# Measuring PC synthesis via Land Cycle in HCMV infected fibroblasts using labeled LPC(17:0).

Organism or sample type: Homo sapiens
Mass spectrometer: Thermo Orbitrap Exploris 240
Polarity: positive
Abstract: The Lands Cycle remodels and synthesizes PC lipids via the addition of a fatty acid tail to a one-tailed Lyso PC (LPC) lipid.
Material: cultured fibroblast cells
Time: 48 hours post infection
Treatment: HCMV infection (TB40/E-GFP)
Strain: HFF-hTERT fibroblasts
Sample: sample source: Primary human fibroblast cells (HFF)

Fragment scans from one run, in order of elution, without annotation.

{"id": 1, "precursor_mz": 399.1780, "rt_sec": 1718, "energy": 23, "peakList": [[58.9204,2],[90.9258,2],[127.9819,2],[135.1044,2],[191.9323,2],[202.0776,11],[264.9356,2],[268.0746,2],[399.1776,100]]}

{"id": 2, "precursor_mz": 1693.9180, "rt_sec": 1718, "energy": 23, "peakList": [[202.0778,100],[263.5961,22],[543.0828,24],[1195.6573,21],[1227.1180,24],[1584.7987,25]]}

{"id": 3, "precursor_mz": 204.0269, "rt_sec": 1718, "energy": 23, "peakList": [[86.1016,14],[113.0543,13],[202.0782,70],[204.0268,100]]}

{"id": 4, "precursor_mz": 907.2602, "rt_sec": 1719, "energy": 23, "peakList": [[107.9668,25],[113.9577,20],[143.8188,24],[153.0421,19],[162.9733,22],[180.8389,23],[202.0778,100],[203.0817,23],[281.9539,18],[430.0905,27],[598.5424,22],[848.9240,32],[897.5016,22]]}

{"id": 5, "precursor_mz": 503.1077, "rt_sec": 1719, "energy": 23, "peakList": [[202.0778,100],[281.0506,36],[299.0623,45],[306.2964,16],[415.0375,31]]}

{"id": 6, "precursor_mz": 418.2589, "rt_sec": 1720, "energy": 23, "peakList": [[59.9311,23],[132.0732,22],[134.8881,25],[202.0779,100],[365.9958,24],[373.4341,21],[375.3469,21]]}

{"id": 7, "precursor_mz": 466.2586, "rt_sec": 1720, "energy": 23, "peakList": [[61.8906,14],[102.8718,16],[107.8533,16],[202.0777,100],[234.0751,14],[322.9818,14],[368.3658,15]]}

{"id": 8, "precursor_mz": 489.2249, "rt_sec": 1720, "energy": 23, "peakList": [[69.8821,6],[75.9857,7],[192.0793,7],[328.0520,6],[360.4275,8],[461.8075,7],[489.2263,100]]}

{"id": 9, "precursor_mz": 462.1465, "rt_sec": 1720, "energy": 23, "peakList": [[80.9136,34],[88.9781,41],[90.0571,35],[151.9682,33],[220.9898,34],[228.9650,100],[242.8116,32],[246.2389,36]]}

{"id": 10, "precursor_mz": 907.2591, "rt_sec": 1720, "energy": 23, "peakList": [[228.9687,96],[416.2660,87],[432.2209,87],[690.6888,85],[804.2494,100],[869.8808,93],[894.0769,87]]}

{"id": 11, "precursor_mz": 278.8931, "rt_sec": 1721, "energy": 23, "peakList": [[56.4832,75],[56.8516,76],[57.2013,70],[57.3802,72],[58.7568,72],[62.7321,76],[66.6257,75],[66.6300,90],[72.1407,70],[83.1371,70],[99.7001,71],[106.1903,100],[143.4773,76],[240.0412,80]]}

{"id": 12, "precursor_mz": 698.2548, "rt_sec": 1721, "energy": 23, "peakList": [[75.9043,65],[80.9477,65],[88.9784,100],[239.0947,72],[295.1012,62],[369.1232,77],[638.4326,66]]}

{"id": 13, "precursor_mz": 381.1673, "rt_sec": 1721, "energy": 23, "peakList": [[82.0423,5],[100.0072,6],[157.1066,6],[164.9453,6],[228.9688,17],[260.7201,6],[325.8364,6],[381.1668,100]]}

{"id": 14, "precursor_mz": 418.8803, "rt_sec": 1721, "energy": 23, "peakList": [[70.0065,70],[105.0007,100],[244.1527,68],[321.8757,72]]}

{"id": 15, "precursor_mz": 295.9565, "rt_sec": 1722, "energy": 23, "peakList": [[60.1259,77],[73.2323,87],[75.2053,90],[167.6353,78],[219.6319,89],[228.9603,100],[246.2323,86]]}

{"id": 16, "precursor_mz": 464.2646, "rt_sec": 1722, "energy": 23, "peakList": [[206.0055,82],[374.9102,82],[380.1567,100],[450.1598,95]]}

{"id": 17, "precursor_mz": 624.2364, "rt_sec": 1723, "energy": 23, "peakList": [[69.0684,52],[88.9781,53],[142.9634,53],[155.9021,53],[202.0894,100],[289.1754,50],[362.0557,49],[536.8406,58]]}

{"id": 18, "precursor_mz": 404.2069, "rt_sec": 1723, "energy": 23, "peakList": [[78.0335,97],[83.0602,81],[122.0978,82],[395.2361,100]]}

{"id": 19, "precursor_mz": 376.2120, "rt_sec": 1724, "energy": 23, "peakList": [[55.7114,63],[56.5890,50],[58.7408,61],[65.1309,60],[85.8428,50],[87.3957,58],[88.3210,58],[88.9781,100],[92.3305,63],[99.5627,60],[163.7118,69],[164.3173,59],[164.9191,62],[275.9352,63]]}

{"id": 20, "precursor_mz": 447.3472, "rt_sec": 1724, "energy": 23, "peakList": [[58.0614,70],[128.8942,66],[397.0680,67],[429.1465,100]]}

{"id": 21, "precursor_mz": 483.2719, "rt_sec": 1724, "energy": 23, "peakList": [[228.9661,39],[235.0019,19],[256.1130,19],[483.2725,100]]}

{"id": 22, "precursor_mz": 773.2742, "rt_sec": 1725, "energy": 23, "peakList": [[111.9607,54],[144.4286,59],[151.2219,51],[166.5697,67],[202.0891,100],[218.3956,58],[288.5382,55],[631.4898,64]]}

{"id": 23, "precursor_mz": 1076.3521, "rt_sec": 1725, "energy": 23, "peakList": [[148.1674,47],[202.0894,100],[375.1243,48],[624.4078,49],[634.2863,47],[992.4376,58]]}

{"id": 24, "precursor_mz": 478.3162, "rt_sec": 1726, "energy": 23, "peakList": [[82.9206,100],[88.9780,98],[106.9846,80],[253.2242,96],[343.7736,91],[458.8601,90]]}

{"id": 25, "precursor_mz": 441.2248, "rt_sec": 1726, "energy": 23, "peakList": [[52.9494,4],[56.8994,3],[64.9507,3],[66.0926,4],[66.9965,4],[76.8884,3],[103.9262,4],[122.0460,4],[191.9310,4],[202.0659,7],[300.7163,3],[441.2240,100]]}

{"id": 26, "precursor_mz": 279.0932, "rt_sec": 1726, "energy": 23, "peakList": [[89.0843,6],[117.9474,7],[202.0895,12],[228.9684,8],[279.0932,100]]}

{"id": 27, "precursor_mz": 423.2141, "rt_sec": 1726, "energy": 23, "peakList": [[61.0486,8],[110.9499,8],[122.9544,8],[303.0441,8],[335.2638,8],[363.1245,8],[423.2144,100]]}

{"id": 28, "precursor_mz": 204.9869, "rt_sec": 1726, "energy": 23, "peakList": [[88.9784,22],[185.1781,12],[204.9872,100]]}

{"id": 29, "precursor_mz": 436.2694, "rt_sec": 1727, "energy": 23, "peakList": [[100.8878,83],[112.9342,90],[369.3126,79],[414.7585,100]]}

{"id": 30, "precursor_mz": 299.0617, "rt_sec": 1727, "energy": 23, "peakList": [[51.8950,46],[74.9360,54],[94.9921,49],[225.1275,100],[242.2789,54]]}

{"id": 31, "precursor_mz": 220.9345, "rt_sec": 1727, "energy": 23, "peakList": [[58.0175,24],[90.9768,100],[184.0734,27]]}

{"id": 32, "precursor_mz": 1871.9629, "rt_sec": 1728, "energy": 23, "peakList": [[404.2687,84],[540.8161,93],[1755.4662,100]]}

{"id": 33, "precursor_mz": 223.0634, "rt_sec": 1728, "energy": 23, "peakList": [[54.9860,16],[99.1176,21],[110.9121,17],[165.1227,18],[223.0634,100]]}

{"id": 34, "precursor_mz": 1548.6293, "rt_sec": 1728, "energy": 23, "peakList": [[151.9366,14],[202.0659,26],[202.0892,33],[203.5848,15],[205.0538,14],[228.9684,100],[436.2077,17],[450.7430,16],[585.0484,20],[976.7648,18],[999.8120,17],[1022.0721,20],[1138.4814,21],[1337.6879,19]]}

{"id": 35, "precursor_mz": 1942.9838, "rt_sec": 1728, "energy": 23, "peakList": [[151.8611,55],[162.3684,52],[199.5646,59],[202.0892,100],[202.7573,51],[308.2664,55],[367.1171,60],[579.3569,67],[1789.9952,77]]}

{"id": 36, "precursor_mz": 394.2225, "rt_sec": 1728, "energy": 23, "peakList": [[51.9224,67],[79.9369,78],[88.9785,100],[128.9929,77],[228.9686,72]]}

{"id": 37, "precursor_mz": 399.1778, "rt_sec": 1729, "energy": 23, "peakList": [[52.9380,2],[181.9588,2],[228.9681,2],[295.1392,3],[352.3146,2],[399.1778,100]]}

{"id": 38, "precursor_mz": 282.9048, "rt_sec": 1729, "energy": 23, "peakList": [[121.0942,83],[152.1766,95],[203.0710,83],[212.9823,90],[228.9681,100],[257.1456,84]]}

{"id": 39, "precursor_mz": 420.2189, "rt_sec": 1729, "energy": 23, "peakList": [[57.0441,80],[59.9837,81],[81.0518,83],[121.0273,94],[137.0046,91],[163.1909,100],[286.0851,91],[347.1279,83]]}

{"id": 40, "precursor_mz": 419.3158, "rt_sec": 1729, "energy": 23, "peakList": [[59.2517,76],[69.1053,85],[73.2661,100],[91.6689,80],[114.1649,78],[114.1700,81],[119.0975,90],[163.5460,75],[184.2885,83],[222.2159,94],[292.0569,83]]}

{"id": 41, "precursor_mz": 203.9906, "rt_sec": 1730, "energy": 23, "peakList": [[50.9024,19],[68.9768,19],[88.9781,28],[144.1194,20],[172.1386,18],[202.0893,41],[203.9906,100]]}

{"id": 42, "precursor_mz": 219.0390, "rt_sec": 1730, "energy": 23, "peakList": [[53.0228,19],[60.9845,17],[177.0987,17],[180.8925,18],[202.0894,32],[219.0388,100]]}

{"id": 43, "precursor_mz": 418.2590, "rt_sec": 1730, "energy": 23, "peakList": [[66.9527,50],[88.9782,64],[202.0894,100],[203.1740,55],[327.3920,56],[410.0839,47]]}

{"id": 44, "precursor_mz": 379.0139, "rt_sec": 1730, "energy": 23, "peakList": [[133.8906,46],[174.9894,47],[182.9891,44],[202.0895,100],[217.0271,53],[316.9551,49]]}

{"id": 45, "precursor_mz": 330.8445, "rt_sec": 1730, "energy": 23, "peakList": [[67.0343,89],[124.8312,91],[151.1685,92],[154.0954,100],[179.9033,100],[180.0371,86],[187.9168,98],[193.8987,91],[228.9657,100]]}

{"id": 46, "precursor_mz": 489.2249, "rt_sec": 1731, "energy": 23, "peakList": [[85.1042,5],[153.1590,5],[304.7058,5],[312.3381,5],[489.2249,100]]}

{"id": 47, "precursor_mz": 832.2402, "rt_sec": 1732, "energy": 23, "peakList": [[94.9614,9],[149.0445,10],[202.0892,17],[221.0848,16],[228.9605,9],[239.0947,13],[281.0514,14],[299.0612,22],[355.0696,100],[359.0285,11],[408.9301,7],[415.0360,12],[429.0887,17],[447.0037,8],[514.6111,10],[826.2460,9]]}

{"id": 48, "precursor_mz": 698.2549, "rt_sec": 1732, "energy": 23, "peakList": [[104.0475,83],[124.0504,76],[191.8737,79],[221.0842,100],[318.1312,78],[369.1214,70]]}

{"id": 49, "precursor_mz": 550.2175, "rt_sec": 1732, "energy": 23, "peakList": [[58.9214,85],[89.8676,77],[218.8746,92],[228.9657,100],[230.8353,99],[499.7412,92]]}

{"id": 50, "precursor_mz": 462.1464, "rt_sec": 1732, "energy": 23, "peakList": [[268.1074,100],[275.0567,82],[301.1168,84],[429.3493,80]]}

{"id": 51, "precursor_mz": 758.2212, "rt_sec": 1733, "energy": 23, "peakList": [[92.9075,5],[149.0451,10],[150.8856,6],[167.0558,14],[202.0893,11],[214.8375,5],[221.0845,25],[225.0428,13],[239.0953,24],[281.0506,46],[295.1029,8],[299.0614,100],[341.0192,11],[355.0700,49],[359.0283,40],[399.4549,7],[415.0360,54],[429.0883,66],[475.0046,9],[489.0540,7],[503.1071,64],[563.7904,8],[624.4312,6],[719.9881,6],[758.2215,11]]}
